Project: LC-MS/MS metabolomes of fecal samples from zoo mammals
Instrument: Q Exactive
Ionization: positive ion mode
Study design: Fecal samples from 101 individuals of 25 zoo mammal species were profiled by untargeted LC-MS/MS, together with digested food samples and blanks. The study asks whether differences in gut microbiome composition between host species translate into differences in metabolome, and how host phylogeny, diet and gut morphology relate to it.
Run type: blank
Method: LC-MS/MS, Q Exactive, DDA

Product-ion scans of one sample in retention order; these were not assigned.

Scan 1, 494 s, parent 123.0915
strong (>30%): 123.0916
weak (<5%): 82.0650

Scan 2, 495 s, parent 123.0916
strong (>30%): 123.0916
weak (<5%): 82.0649

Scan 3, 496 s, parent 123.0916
strong (>30%): 123.0916
weak (<5%): 82.0649

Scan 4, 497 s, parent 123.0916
strong (>30%): 123.0916
weak (<5%): 82.0652

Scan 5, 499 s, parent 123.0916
strong (>30%): 123.0916
weak (<5%): 82.0652

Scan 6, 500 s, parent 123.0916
strong (>30%): 123.0916
weak (<5%): 82.0651

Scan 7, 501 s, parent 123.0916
strong (>30%): 123.0916
weak (<5%): 82.0652

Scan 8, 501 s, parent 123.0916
strong (>30%): 123.0916
weak (<5%): 82.0650

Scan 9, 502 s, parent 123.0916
strong (>30%): 123.0916
weak (<5%): 82.0651

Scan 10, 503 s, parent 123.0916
strong (>30%): 123.0916
weak (<5%): 82.0651

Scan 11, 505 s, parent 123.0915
strong (>30%): 123.0916
weak (<5%): 82.0649

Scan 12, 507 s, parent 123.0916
strong (>30%): 123.0916
weak (<5%): 82.0649

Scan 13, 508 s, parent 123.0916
strong (>30%): 123.0916
weak (<5%): 82.0649

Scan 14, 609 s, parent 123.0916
strong (>30%): 123.0916
weak (<5%): 82.0650

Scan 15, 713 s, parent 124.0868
strong (>30%): 124.0869
weak (<5%): 83.0604
